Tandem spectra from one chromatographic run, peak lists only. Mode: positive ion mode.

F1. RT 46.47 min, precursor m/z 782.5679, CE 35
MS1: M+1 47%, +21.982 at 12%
large [over 15%]: 502.4366 503.4981 520.1194 521.1439 577.0526 599.2070 707.6558 721.3784 723.2400 | small [up to 15%]: 500.3698

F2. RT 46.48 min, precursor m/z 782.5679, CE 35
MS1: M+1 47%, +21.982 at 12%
large [over 15%]: 502.3659 503.3742 520.3841 553.7440 722.9765 | small [up to 15%]: 524.9531 548.0501 610.6496 724.0939 765.3391

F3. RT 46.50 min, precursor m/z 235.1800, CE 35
large [over 15%]: 85.9997 | small [up to 15%]: 87.0980

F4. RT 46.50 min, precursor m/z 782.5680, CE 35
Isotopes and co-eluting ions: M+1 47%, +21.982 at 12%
large [over 15%]: 500.3367 502.3030 520.3316 553.4320 721.2286 | small [up to 15%]: 518.4324 709.0500 723.5825 762.5049 763.5841

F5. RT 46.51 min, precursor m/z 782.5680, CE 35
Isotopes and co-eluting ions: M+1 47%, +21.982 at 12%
large [over 15%]: 502.3287 503.1763 520.2321 708.4343 724.3048 | small [up to 15%]: 500.0593 504.4934 520.9550 599.3818 609.4180

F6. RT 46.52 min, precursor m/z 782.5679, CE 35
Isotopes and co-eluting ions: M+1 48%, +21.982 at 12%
large [over 15%]: 502.3978 503.4119 504.3175 519.4838 520.3973 521.3205 721.3256 723.2672 | small [up to 15%]: 518.3304 647.3162

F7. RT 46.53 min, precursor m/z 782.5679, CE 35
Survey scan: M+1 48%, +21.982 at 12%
large [over 15%]: 502.2521 503.2679 504.3782 520.2848 553.7388 599.1721 723.4140 | small [up to 15%]: 500.4185 616.2923 774.5851

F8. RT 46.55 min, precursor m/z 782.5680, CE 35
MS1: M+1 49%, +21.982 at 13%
large [over 15%]: 502.2740 503.5166 520.2217 521.2838 553.0591 720.4075 721.3649 722.1172 723.1738 745.7610

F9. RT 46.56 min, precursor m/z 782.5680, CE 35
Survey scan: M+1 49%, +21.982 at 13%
large [over 15%]: 502.2652 520.2209 521.4499 553.9299 708.3605 723.0635 723.9817 | small [up to 15%]: 721.8840 745.8962 765.1436

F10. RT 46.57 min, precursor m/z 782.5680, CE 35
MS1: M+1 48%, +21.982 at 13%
large [over 15%]: 500.3141 502.1169 503.4062 520.2600 708.0112 721.4282 723.5399 | small [up to 15%]: 502.7430 548.3856 724.6274

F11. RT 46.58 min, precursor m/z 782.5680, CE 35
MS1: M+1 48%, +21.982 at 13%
large [over 15%]: 426.4195 499.4147 501.3754 502.3600 503.4440 520.2194 521.5069 723.0060 724.4977 762.6834

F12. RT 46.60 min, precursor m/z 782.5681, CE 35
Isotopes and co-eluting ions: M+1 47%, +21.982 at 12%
large [over 15%]: 502.2870 520.4174 720.4111 721.3348 722.5228 723.5218 | small [up to 15%]: 569.1667 597.5131 684.6224 745.9543

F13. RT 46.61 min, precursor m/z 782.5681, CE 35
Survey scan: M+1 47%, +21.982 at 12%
large [over 15%]: 502.3495 503.2501 520.2960 521.2054 598.9247 722.6599 723.5538 | small [up to 15%]: 501.3477 518.5509 699.4522

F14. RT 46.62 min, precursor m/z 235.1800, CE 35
large [over 15%]: 85.9984 | small [up to 15%]: 87.0349

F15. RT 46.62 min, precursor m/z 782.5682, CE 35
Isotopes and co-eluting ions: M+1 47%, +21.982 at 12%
large [over 15%]: 500.7152 501.7774 502.4669 518.3457 520.2231 526.3127 553.5245 721.3129 723.2134 772.3599

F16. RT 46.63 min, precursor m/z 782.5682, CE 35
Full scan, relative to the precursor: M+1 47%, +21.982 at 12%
large [over 15%]: 502.4136 503.5543 520.1288 531.3599 554.3702 723.3421 | small [up to 15%]: 500.8953 722.5800 745.5735 764.9991

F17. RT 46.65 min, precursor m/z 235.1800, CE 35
large [over 15%]: 86.0309 | small [up to 15%]: 87.1569

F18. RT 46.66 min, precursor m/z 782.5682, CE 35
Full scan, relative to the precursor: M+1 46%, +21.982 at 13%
large [over 15%]: 502.2950 503.4366 520.1843 521.3544 723.2451 | small [up to 15%]: 500.4012 599.3730 600.6739 708.2031 764.8372

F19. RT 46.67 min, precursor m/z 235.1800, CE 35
large [over 15%]: 86.0356 | small [up to 15%]: 87.0542

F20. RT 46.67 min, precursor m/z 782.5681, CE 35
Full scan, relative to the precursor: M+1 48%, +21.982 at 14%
large [over 15%]: 502.4399 518.2895 519.8069 520.4650 521.4383 554.0394 720.9377 721.5579 722.5453 762.6988

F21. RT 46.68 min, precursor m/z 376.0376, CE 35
large [over 15%]: 307.9691 | small [up to 15%]: 308.9896

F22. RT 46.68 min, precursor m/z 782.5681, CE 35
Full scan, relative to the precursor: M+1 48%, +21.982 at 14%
large [over 15%]: 502.3141 503.1227 520.2451 521.2666 599.5060 651.0532 723.3262 724.4280 764.3716 | small [up to 15%]: 500.1730

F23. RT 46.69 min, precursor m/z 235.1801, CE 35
large [over 15%]: 86.0153 | small [up to 15%]: 87.0905

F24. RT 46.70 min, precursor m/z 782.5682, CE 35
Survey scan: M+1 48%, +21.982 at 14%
large [over 15%]: 500.2377 502.2702 503.5883 520.3597 553.4311 554.5312 599.5447 721.6003 722.6794 723.5047

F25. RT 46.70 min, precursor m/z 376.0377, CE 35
large [over 15%]: 307.9051 | small [up to 15%]: 308.9726

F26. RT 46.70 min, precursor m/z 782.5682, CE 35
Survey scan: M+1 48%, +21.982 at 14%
large [over 15%]: 500.2947 502.3326 520.3292 554.1915 709.1609 723.3792 724.3151 746.4960 | small [up to 15%]: 501.1124 553.3864

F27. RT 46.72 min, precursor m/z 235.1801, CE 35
large [over 15%]: 86.0451 | small [up to 15%]: 87.1249

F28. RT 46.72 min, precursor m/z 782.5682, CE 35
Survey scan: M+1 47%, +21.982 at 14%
large [over 15%]: 500.2264 502.4086 520.2626 553.6699 597.4641 624.5864 694.2767 720.5698 721.3757 723.7308

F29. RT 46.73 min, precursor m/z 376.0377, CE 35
large [over 15%]: 307.9283 | small [up to 15%]: 309.0145

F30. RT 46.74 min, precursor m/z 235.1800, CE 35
large [over 15%]: 86.0394 | small [up to 15%]: 87.1219

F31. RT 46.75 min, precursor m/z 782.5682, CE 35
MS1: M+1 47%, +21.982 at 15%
large [over 15%]: 502.3453 503.3534 520.0806 520.7879 599.0356 721.1332 722.0488 723.3702 724.5117 746.0110

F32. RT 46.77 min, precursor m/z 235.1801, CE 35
large [over 15%]: 86.0203 | small [up to 15%]: 87.0259

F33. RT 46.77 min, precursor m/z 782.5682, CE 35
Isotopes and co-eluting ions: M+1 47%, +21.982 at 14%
large [over 15%]: 502.3187 520.3727 521.4171 597.4654 720.3060 721.2625 723.1913 | small [up to 15%]: 500.4623 503.4226 518.2424

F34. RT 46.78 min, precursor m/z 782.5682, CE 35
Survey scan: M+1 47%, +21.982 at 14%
large [over 15%]: 502.2757 503.4809 519.9290 520.5464 521.4937 553.6637 554.3836 598.6309 723.4334 724.3106

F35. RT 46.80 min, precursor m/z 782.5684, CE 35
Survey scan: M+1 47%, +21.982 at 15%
large [over 15%]: 502.3950 503.4717 518.2746 520.3226 521.5205 599.4122 720.8809 721.5396 722.6280 723.2924

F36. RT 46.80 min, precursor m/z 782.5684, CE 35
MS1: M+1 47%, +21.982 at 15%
large [over 15%]: 448.7742 502.3895 504.5766 520.3422 553.7370 722.8560 | small [up to 15%]: 337.1490 503.3630 651.7231 723.4885

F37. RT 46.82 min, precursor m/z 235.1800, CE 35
large [over 15%]: 86.0383 | small [up to 15%]: 87.0788

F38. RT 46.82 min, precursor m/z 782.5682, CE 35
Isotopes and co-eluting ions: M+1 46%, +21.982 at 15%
large [over 15%]: 502.4191 503.1868 520.2089 521.2219 720.5090 721.4241 723.4982 | small [up to 15%]: 505.7307 599.6142 745.5740

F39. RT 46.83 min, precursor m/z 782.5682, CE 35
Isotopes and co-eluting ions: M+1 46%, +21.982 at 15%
large [over 15%]: 502.1114 503.4341 520.3460 521.4757 553.4756 599.6617 707.4524 722.3578 723.3837 724.4491

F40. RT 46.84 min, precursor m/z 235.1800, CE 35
large [over 15%]: 86.0440 | small [up to 15%]: 87.1653

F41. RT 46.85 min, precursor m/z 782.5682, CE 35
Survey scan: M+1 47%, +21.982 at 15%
large [over 15%]: 502.4509 520.4402 720.9478 721.6525 723.1714 724.2604 | small [up to 15%]: 425.2963 503.4444 504.6998 518.5005

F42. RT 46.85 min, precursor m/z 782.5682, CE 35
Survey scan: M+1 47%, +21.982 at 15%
large [over 15%]: 502.3426 503.3285 518.7399 520.3465 521.3560 553.8569 599.2512 723.4401 | small [up to 15%]: 363.4498 708.6325

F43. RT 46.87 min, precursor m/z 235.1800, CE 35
large [over 15%]: 86.0596 | small [up to 15%]: 87.1090

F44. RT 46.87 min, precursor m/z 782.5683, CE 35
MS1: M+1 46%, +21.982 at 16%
large [over 15%]: 500.4718 502.2258 503.3311 520.0951 707.6310 721.1591 722.1153 723.5137 724.7446 764.0085

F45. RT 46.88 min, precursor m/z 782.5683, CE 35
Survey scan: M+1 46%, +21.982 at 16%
large [over 15%]: 483.5244 502.2062 520.3326 722.6166 723.6548 | small [up to 15%]: 503.4965 522.1210 599.5147 633.8040 725.8253

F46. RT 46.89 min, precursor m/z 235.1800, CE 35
large [over 15%]: 86.0139 | small [up to 15%]: 87.0519

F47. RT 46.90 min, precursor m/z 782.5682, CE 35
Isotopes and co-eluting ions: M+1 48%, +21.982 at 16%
large [over 15%]: 502.3171 504.8562 520.3198 521.3904 721.3931 722.0947 723.1960 | small [up to 15%]: 597.4603 756.5944 764.4611

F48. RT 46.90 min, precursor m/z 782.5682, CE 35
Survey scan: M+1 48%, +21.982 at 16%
large [over 15%]: 502.3470 503.4163 519.6667 520.4557 521.4152 708.0867 722.6437 723.4482 724.2122 | small [up to 15%]: 640.3915

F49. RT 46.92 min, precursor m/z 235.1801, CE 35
large [over 15%]: 86.0364 | small [up to 15%]: 87.1759

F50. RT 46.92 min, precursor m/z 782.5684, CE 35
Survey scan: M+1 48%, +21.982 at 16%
large [over 15%]: 502.2771 503.3069 520.3037 521.3735 597.3045 599.2927 721.4314 722.5961 723.5114 764.5043

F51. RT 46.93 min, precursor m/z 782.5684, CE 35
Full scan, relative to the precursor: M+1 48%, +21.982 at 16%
large [over 15%]: 502.3907 503.4150 520.4031 553.8040 599.4285 721.7269 722.9286 | small [up to 15%]: 694.2975 709.0920 765.9133

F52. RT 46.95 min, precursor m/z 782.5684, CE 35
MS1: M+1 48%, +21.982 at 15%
large [over 15%]: 502.2560 520.3980 553.4189 708.2644 721.3160 722.4536 723.4168 | small [up to 15%]: 283.2522 500.4430 521.2299

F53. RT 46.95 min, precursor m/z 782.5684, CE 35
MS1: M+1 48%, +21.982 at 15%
large [over 15%]: 502.3660 503.2108 520.3182 521.3030 709.2980 722.1845 723.3109 765.2010 | small [up to 15%]: 500.2720 599.4078

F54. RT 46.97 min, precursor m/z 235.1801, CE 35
large [over 15%]: 86.0204 | small [up to 15%]: 87.0748

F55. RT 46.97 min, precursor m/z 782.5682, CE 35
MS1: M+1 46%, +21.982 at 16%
large [over 15%]: 502.3080 503.6080 518.3622 520.3210 521.0938 720.5917 721.2715 723.2409 724.2939 745.2236

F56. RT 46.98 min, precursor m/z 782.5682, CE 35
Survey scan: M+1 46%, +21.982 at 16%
large [over 15%]: 502.2507 503.1796 520.3220 521.4727 599.2128 722.5365 723.3422 724.4272 | small [up to 15%]: 553.5538 729.3401

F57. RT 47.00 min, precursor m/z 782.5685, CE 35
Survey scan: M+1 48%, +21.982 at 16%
large [over 15%]: 500.5167 502.4164 503.5016 520.4285 597.3589 721.2576 723.7163 | small [up to 15%]: 304.1970 521.2553 722.2104

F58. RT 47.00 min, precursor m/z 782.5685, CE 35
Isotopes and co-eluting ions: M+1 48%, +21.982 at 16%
large [over 15%]: 502.5610 503.3315 504.7212 520.3419 521.4335 599.3260 692.3610 722.6628 723.4478 724.3810

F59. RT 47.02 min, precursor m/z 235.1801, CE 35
large [over 15%]: 86.0106 | small [up to 15%]: 87.0445

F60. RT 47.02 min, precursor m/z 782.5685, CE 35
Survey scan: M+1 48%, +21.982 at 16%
large [over 15%]: 502.3203 520.4470 721.2401 723.4551 | small [up to 15%]: 500.2999 503.5521 518.3172 521.3898 576.8995 764.1364

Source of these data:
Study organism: Cucurbita maxima
Mass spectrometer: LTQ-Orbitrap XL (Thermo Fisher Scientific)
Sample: organism: Cucurbita maxima; tissue: fruit; isolate: KDRI2022_SE67_CM0001; treatment: boiled
Dataset: LC-MS analysis of boiled squash
